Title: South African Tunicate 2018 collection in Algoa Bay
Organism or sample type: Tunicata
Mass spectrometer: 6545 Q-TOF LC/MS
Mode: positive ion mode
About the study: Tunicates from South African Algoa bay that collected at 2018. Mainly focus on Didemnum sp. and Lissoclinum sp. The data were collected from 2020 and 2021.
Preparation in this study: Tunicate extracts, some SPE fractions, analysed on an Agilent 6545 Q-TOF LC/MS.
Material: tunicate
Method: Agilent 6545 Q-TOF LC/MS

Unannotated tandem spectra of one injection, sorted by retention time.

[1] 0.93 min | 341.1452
88.0779:15 89.0593:24 121.0610:28 123.0396:100 151.0765:9 169.0780:30 195.1142:10 197.0754:13 211.0828:14 218.8958:10 237.0913:35 251.1426:12 279.1761:25 285.8875:15 289.1045:12 303.8366:9 304.8279:36 306.8326:23 316.8036:17 322.8518:21 324.8335:35 324.8568:24

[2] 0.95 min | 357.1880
69.0525:42 69.0685:64 81.0693:80 84.9600:100 123.0421:82 140.9155:52 149.0204:61 165.0843:16 176.9532:49 193.1216:73 197.0809:29 238.8640:21 248.7977:6 249.8344:77 255.8393:15 296.8174:4 296.8412:10

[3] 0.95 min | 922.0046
68.9696:3 195.1099:11 273.0668:10 273.1038:1 285.1231:4 315.1178:8 368.8838:1 385.2213:9 431.9486:6 452.9306:3 453.9427:1 545.9498:3 557.1788:7 677.9592:5 789.9977:3 808.5230:2 922.0078:100

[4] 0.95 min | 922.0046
124.0432:34 154.9979:25 157.1010:15 164.9603:19 175.9881:22 223.9345:13 229.9256:27 250.9097:17 330.9621:14 413.9373:26 433.9443:11 453.9452:10 477.2692:11 565.9582:56 568.9534:11 586.9550:29 677.6493:15 677.9783:69 769.9810:17 789.9850:67 792.9966:25 922.0076:100

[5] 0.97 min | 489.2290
60.0548:14 89.0616:11 93.0684:14 95.0499:16 97.0251:16 121.0243:15 123.0419:73 137.0576:100 164.0797:21 179.0666:22 197.0765:50 207.0977:10 211.0934:21 212.0944:23 259.0493:10 273.0906:10 299.1454:14 302.1061:20 311.8642:17 359.1965:12 475.1539:10 489.2234:16

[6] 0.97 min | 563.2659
81.0289:9 89.0595:22 91.0543:4 113.0909:21 123.0410:100 137.0571:28 165.0493:33 179.0707:7 181.0883:4 197.0752:32 211.0976:35 212.8995:6 218.1565:11 269.1305:14 284.7767:8 358.2496:20 365.1495:10 366.7451:14 369.0442:7 370.6752:4 452.7450:26 487.7022:5

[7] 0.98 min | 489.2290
85.0627:28 97.0250:29 123.0421:77 137.0574:100 138.0596:38 181.0798:66 193.0837:29 197.0770:54 198.0799:24 207.0968:58 222.1160:19 223.0976:26 253.1053:41 255.1189:46 271.1158:45 327.1731:34 358.8029:38 359.1613:45 359.7919:34 366.9848:27 398.7966:27 473.0795:31

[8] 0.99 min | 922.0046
301.1183:3 635.8839:1 789.9885:2 866.3862:1 905.5553:2 922.0086:100

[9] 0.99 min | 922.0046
129.0894:10 268.9663:5 301.0651:2 325.1549:3 560.6949:2 789.9791:11 795.3940:4 872.5957:2 922.0082:100

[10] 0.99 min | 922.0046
104.0269:9 123.0421:17 209.1125:19 229.9238:12 232.9247:22 236.9583:21 238.9537:9 268.9670:11 272.1193:12 301.9218:7 320.9354:9 321.9271:22 339.9439:16 433.9368:19 506.7656:16 531.2761:10 563.9606:11 629.1342:15 677.9780:11 789.9915:82 792.9944:8 922.0120:100

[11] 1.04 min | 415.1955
73.0640:13 77.0365:8 85.0266:14 89.0573:8 93.0687:14 107.0845:11 108.0878:5 119.0850:100 120.0870:8 123.0417:15 137.0534:10 147.0072:4 155.0839:10 165.0570:6 172.9308:4 176.8681:4 218.8674:7 272.9530:9 276.8574:10 279.8257:9 341.1171:6 361.7704:9

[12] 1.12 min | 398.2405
55.0527:4 93.0692:5 123.0404:15 137.0552:10 139.0355:3 139.0707:3 155.0223:3 155.0823:2 164.0796:4 165.0497:4 179.0700:5 181.0825:4 183.0647:4 197.0753:3 212.0428:2 269.1358:3 277.1414:3 311.1440:4 336.8118:3 357.1991:2 369.1688:2 398.2404:100

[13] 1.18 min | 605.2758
89.0584:19 93.0292:15 95.0469:14 137.0572:100 177.1108:25 195.0974:33 197.0767:75 211.0930:53 225.1100:17 251.1224:20 267.1173:24 268.1232:16 271.1162:19 305.1695:16 339.1794:15 341.1544:15 343.1337:15 421.2624:19 475.2086:20 477.2089:16 547.0546:23 605.2776:29

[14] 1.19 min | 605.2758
67.0531:8 89.0593:4 100.1092:21 121.0607:39 123.0406:100 136.0507:19 137.0578:26 151.0722:8 186.1286:10 436.1371:5 453.4764:3 456.7087:4

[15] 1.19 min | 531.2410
89.0585:100 95.0443:20 123.0406:67 136.0501:22 137.0570:85 138.0605:14 151.0749:13 152.0784:16 163.0736:13 164.0795:40 193.0811:14 195.0963:38 196.0718:14 197.0773:21 197.1143:26 211.0936:56 212.0968:33 221.1098:18 235.1294:26 237.1082:17 239.0866:14 253.1037:33

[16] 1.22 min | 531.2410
123.0422:18 137.0596:50 151.0720:20 165.0512:56 194.9249:16 253.0991:30 297.7574:18 313.1536:100 370.7817:14

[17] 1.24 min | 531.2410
89.0587:8 121.0243:11 121.0621:21 123.0410:100 124.0443:18 133.0841:16 137.0569:99 152.0775:26 164.0791:48 177.1141:18 179.0675:18 191.1025:9 193.0812:12 195.0958:13 197.0782:12 212.0959:16 265.1031:8 278.1790:9 309.2057:11 325.1609:12 327.1483:15 343.1722:24

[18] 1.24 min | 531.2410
73.0634:13 103.0368:6 107.0452:17 119.0853:35 121.0498:26 121.0619:29 123.0418:96 134.0928:27 137.0576:100 138.0605:9 152.0771:10 165.0874:8 179.0651:39 197.0800:24 239.0886:9 253.1065:8 371.7794:9 382.8021:7

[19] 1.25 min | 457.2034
84.9604:32 89.0590:92 121.0631:33 123.0042:60 123.0394:96 135.0795:58 137.0560:23 138.0644:90 165.0534:38 179.0677:73 181.0827:19 197.0752:18 262.8781:100 392.8374:29 413.1956:33

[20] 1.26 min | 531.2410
123.0399:61 137.0567:100 151.0698:33 163.0688:22 164.0856:14 179.0684:44 180.0538:11 197.0767:19 198.0847:19 211.0940:27 228.0880:13 235.1299:12 239.1236:13 255.1191:31 309.1677:12 327.1362:17 341.1534:24 401.1768:12 417.1462:13 502.3843:14 505.1315:13 531.2362:34

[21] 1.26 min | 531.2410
69.0335:17 71.0464:10 100.1102:29 109.0267:28 111.0384:10 112.0816:14 121.0616:93 123.0400:100 124.0500:7 136.0464:14 151.0722:11 154.9780:12 164.0768:12 166.0571:35 179.0690:10 221.0790:15 468.7582:4

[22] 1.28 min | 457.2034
67.0525:19 69.0339:69 69.0562:4 81.0684:24 121.0619:89 122.0651:21 123.0400:100 137.0583:42 139.0417:13 165.0810:22 189.0895:68 193.0862:14 205.0789:37 232.8670:13 242.0451:25 251.1217:10 254.8664:12 282.0996:26 294.8376:29 347.0981:60 383.8086:61 389.8433:6

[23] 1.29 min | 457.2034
73.0275:4 89.0609:44 121.0608:90 123.0405:100 137.0565:66 137.0940:1 138.0564:13 141.0116:27 151.0739:43 179.1080:3 187.0751:4 197.0827:12 278.8209:16 335.7713:13 374.8294:12 374.8685:17 406.1267:9

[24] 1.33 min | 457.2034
86.0944:15 94.0388:7 111.0789:10 121.0630:16 123.0415:58 123.1136:10 124.0432:13 137.0557:100 143.0665:7 163.0726:34 164.0808:24 165.0830:10 177.1114:8 178.0946:7 193.0829:20 195.1174:11 197.0782:18 219.0977:8 223.0943:8 237.1064:10 330.1538:7 336.8730:8

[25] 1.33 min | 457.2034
121.0615:73 123.0394:100 137.0575:21 161.0936:22 163.0723:30 165.0573:8 171.0849:9 177.0865:6 181.0858:38 183.0373:47 195.0949:16 230.8463:11 257.0958:5 257.1527:25 297.1470:21 368.7535:40

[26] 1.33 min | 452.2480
57.0353:80 57.0664:2 67.0527:56 72.0568:37 73.0643:60 84.0517:73 89.0574:75 91.0517:28 97.0635:100 99.0418:32 107.0866:18 123.0422:33 137.0938:2 226.0925:5 259.0161:3 280.7856:5 321.0978:28 331.1832:6 379.8559:30 391.1823:11 436.2245:40

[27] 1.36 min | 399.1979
79.0011:100 95.0474:35 104.0240:100 124.0457:88 213.0555:36 236.8398:4 237.8569:22 354.7999:31 383.3198:8

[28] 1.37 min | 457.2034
79.0531:17 83.0481:33 89.0598:70 94.0776:30 97.0659:10 121.0628:100 123.0406:71 137.0575:12 138.0594:17 148.9468:21 221.1111:24 231.0785:23 254.8671:16 254.8997:1 295.8290:10 353.7207:11

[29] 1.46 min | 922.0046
89.0566:9 321.9258:5 341.1283:2 342.9152:6 367.9967:2 486.1763:2 631.3411:2 655.9736:3 657.9691:3 677.9776:3 678.0221:1 683.1986:2 705.3454:3 746.5707:4 789.9850:11 833.3862:2 922.0053:100

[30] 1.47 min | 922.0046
73.0095:18 95.0092:24 166.0264:13 208.9223:11 259.9387:14 271.1120:16 319.9373:35 321.9327:11 342.9131:16 343.9161:11 383.9382:16 454.9290:16 545.9568:24 563.9623:10 565.9641:23 566.9620:13 572.0083:16 657.9691:11 677.9716:26 678.9764:12 789.9904:100 922.0084:49
